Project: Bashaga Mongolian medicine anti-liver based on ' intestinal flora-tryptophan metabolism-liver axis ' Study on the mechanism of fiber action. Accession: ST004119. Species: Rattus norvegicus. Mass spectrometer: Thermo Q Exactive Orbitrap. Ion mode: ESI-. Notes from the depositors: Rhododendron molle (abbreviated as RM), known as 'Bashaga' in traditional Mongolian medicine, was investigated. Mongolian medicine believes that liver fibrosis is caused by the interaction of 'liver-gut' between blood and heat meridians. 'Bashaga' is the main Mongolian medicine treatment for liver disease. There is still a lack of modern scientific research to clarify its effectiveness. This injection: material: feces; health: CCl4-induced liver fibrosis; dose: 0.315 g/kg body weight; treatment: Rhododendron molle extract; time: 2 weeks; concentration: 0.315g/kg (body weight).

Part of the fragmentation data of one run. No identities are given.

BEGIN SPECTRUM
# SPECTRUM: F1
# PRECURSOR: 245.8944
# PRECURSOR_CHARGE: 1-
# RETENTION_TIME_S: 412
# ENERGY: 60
- 61.9869 = 100%
- 77.0937 = 2%
- 84.0471 = 2%
- 84.9309 = 2%
- 85.9088 = 3%
- 88.0107 = 2%
END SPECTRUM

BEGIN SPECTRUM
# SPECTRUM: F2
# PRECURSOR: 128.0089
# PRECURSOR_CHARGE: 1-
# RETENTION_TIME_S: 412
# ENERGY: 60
- 69.2928 = 85%
- 94.2523 = 100%
- 111.7606 = 90%
END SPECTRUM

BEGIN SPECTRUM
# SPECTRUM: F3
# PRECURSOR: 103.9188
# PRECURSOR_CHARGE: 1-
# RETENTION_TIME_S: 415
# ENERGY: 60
- 61.1224 = 17%
- 67.5476 = 17%
- 68.6545 = 20%
- 79.2397 = 18%
- 87.9236 = 29%
- 103.9187 = 100%
END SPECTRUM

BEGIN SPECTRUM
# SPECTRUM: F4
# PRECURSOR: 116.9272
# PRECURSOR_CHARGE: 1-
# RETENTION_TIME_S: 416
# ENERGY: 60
- 99.9244 = 100%
- 100.9244 = 9%
- 116.9272 = 12%
END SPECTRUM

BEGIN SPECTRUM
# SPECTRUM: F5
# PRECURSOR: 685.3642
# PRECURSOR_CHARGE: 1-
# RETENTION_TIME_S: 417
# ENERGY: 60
- 59.0124 = 83%
- 74.0444 = 78%
- 74.0755 = 71%
- 121.8459 = 70%
- 223.2011 = 76%
- 313.9196 = 92%
- 461.3504 = 84%
- 550.6204 = 82%
- 663.6688 = 100%
- 670.9853 = 94%
END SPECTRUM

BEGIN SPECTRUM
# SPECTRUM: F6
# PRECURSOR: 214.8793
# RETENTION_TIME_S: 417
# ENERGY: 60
- 61.9869 = 55%
- 122.8928 = 100%
- 144.0079 = 14%
END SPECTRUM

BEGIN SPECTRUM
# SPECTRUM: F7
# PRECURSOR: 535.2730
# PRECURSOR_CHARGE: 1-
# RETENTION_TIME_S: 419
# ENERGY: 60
- 61.9867 = 6%
- 79.9559 = 100%
- 83.0489 = 19%
- 95.9505 = 24%
- 96.9586 = 51%
- 223.9657 = 5%
- 284.7537 = 6%
- 406.8079 = 6%
END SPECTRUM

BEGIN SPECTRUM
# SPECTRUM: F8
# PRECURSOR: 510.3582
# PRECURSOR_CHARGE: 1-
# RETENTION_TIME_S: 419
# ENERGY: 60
- 63.0352 = 66%
- 96.9588 = 100%
- 117.8785 = 77%
- 152.1641 = 79%
- 334.9232 = 88%
- 469.0175 = 80%
END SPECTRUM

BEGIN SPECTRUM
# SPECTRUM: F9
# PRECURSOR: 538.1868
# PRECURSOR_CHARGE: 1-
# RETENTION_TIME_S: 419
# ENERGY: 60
- 54.0506 = 6%
- 66.9122 = 6%
- 71.0352 = 6%
- 78.9576 = 64%
- 79.9557 = 10%
- 96.9586 = 100%
- 136.9102 = 6%
- 243.1073 = 7%
- 264.2645 = 6%
- 413.4933 = 7%
END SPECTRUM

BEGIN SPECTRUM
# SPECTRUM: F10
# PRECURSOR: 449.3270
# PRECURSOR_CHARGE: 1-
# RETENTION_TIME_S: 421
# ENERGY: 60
- 54.8910 = 47%
- 57.0331 = 100%
- 94.9195 = 49%
- 406.9619 = 64%
- 423.0336 = 57%
- 439.9261 = 53%
END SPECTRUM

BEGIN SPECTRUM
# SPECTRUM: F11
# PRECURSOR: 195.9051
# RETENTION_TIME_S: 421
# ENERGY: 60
- 61.9869 = 21%
- 103.9187 = 100%
- 160.8409 = 55%
END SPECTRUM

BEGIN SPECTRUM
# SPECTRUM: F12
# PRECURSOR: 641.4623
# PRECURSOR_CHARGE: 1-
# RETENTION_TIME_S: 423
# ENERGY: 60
- 61.9867 = 100%
- 129.9415 = 58%
- 262.2713 = 59%
- 317.2509 = 61%
- 429.1560 = 59%
- 543.0237 = 73%
END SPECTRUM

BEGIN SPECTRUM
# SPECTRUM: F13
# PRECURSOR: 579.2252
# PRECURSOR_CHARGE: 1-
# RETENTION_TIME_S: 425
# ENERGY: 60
- 59.4438 = 14%
- 72.2484 = 15%
- 74.4376 = 14%
- 79.2669 = 17%
- 92.3430 = 100%
- 110.5968 = 14%
- 116.0491 = 74%
- 131.5403 = 14%
- 139.3685 = 16%
- 400.7650 = 22%
END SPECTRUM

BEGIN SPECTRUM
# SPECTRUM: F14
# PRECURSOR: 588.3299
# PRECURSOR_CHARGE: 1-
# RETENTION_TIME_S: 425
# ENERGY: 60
- 61.9868 = 61%
- 77.9800 = 40%
- 78.9574 = 100%
- 83.9682 = 43%
- 119.8964 = 46%
- 164.1713 = 46%
- 356.9777 = 57%
END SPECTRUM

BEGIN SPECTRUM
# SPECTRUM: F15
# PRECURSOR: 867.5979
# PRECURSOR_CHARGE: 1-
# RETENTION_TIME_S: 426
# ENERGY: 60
- 253.9362 = 73%
- 352.3433 = 77%
- 384.9814 = 86%
- 484.0082 = 83%
- 541.1292 = 100%
- 788.6420 = 96%
END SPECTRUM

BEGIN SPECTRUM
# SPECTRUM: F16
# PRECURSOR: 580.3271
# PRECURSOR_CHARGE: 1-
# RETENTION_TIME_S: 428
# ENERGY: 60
- 61.9868 = 9%
- 116.0491 = 100%
- 131.0363 = 13%
- 143.9916 = 2%
- 144.0442 = 62%
- 145.0480 = 2%
- 146.0598 = 17%
- 162.0552 = 3%
- 302.9529 = 2%
- 580.3245 = 3%
END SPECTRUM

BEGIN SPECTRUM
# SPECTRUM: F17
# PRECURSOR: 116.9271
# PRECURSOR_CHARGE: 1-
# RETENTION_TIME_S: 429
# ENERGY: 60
- 99.9244 = 100%
- 100.9244 = 11%
- 116.9272 = 14%
END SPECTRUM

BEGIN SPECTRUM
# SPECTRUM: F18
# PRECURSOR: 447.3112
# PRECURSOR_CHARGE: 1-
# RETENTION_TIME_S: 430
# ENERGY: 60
- 54.7942 = 24%
- 58.4446 = 30%
- 64.4653 = 30%
- 82.6235 = 26%
- 92.3414 = 100%
- 92.3469 = 23%
- 93.9358 = 24%
- 95.2157 = 24%
- 173.5639 = 26%
END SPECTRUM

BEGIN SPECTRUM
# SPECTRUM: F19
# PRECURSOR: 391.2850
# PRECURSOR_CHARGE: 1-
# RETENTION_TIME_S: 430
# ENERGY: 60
- 57.0330 = 47%
- 69.0331 = 68%
- 71.0485 = 14%
- 80.9637 = 16%
- 109.0646 = 9%
- 322.9424 = 9%
- 327.2693 = 16%
- 343.2626 = 20%
- 345.2795 = 34%
- 391.2837 = 100%
END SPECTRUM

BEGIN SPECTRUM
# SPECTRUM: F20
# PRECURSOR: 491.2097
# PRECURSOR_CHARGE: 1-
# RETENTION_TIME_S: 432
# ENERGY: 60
- 61.9868 = 11%
- 74.9523 = 3%
- 87.9237 = 2%
- 99.9243 = 95%
- 100.9321 = 7%
- 103.9188 = 7%
- 115.9191 = 27%
- 116.9271 = 100%
- 117.9274 = 2%
- 445.2039 = 3%
END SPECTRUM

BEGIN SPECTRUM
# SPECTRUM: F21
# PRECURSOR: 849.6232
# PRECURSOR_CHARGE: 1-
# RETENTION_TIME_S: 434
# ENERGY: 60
- 69.0330 = 94%
- 71.0630 = 49%
- 71.0677 = 54%
- 113.1416 = 55%
- 314.9269 = 52%
- 457.3308 = 94%
- 520.9903 = 100%
- 557.9705 = 62%
END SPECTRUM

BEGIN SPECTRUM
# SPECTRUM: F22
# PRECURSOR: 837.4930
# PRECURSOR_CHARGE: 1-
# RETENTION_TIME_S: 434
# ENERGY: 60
- 71.0120 = 10%
- 74.9523 = 67%
- 87.9240 = 68%
- 103.9187 = 100%
- 104.9268 = 11%
- 123.9454 = 16%
- 124.8795 = 8%
- 210.1040 = 9%
- 336.2695 = 9%
END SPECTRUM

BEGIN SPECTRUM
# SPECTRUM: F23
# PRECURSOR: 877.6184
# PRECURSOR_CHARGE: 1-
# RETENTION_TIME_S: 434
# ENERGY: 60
- 139.1443 = 86%
- 169.1920 = 90%
- 220.8915 = 85%
- 351.8805 = 86%
- 550.1313 = 88%
- 630.5032 = 100%
END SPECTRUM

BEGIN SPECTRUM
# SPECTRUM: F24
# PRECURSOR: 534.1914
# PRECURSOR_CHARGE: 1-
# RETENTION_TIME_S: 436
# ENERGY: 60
- 61.9869 = 100%
- 65.0894 = 47%
- 99.9243 = 80%
- 307.1864 = 47%
END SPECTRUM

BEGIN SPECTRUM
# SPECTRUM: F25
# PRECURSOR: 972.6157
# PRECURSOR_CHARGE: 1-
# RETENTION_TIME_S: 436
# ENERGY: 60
- 116.0491 = 100%
- 131.0361 = 16%
- 144.0068 = 4%
- 144.0441 = 77%
- 146.0597 = 28%
- 155.0569 = 4%
- 162.0554 = 5%
- 408.2123 = 4%
- 521.0076 = 5%
- 555.7443 = 4%
END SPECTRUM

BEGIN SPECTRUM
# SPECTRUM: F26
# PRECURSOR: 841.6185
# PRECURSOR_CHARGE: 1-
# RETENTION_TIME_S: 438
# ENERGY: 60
- 62.4279 = 19%
- 64.5591 = 17%
- 76.9377 = 17%
- 84.7114 = 17%
- 92.3431 = 100%
- 93.5065 = 18%
- 103.6130 = 18%
- 151.4453 = 22%
- 347.2146 = 25%
- 447.7831 = 23%
END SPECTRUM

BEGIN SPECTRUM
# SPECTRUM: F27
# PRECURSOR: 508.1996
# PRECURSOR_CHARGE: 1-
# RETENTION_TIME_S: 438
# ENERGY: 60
- 59.9474 = 69%
- 61.9868 = 95%
- 179.2249 = 92%
- 256.7410 = 75%
- 338.2516 = 94%
- 360.3251 = 100%
- 489.5282 = 86%
END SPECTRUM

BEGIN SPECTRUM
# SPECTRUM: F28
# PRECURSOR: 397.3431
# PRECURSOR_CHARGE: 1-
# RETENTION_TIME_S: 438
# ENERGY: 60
- 64.1893 = 40%
- 92.3403 = 100%
- 92.3457 = 59%
- 98.9641 = 46%
- 102.6147 = 49%
- 121.5606 = 46%
- 327.1637 = 51%
END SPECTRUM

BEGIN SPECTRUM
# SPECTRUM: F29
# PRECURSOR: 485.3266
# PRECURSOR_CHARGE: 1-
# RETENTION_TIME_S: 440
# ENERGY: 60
- 61.9868 = 100%
- 70.9983 = 66%
- 93.0112 = 52%
- 115.9737 = 58%
- 485.3244 = 70%
END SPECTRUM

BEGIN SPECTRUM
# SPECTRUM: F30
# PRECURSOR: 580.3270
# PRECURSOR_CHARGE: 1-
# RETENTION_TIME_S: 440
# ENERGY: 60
- 61.9867 = 17%
- 96.9587 = 8%
- 116.0491 = 100%
- 131.0366 = 10%
- 144.0441 = 58%
- 337.1487 = 8%
- 410.1555 = 8%
- 444.7320 = 10%
END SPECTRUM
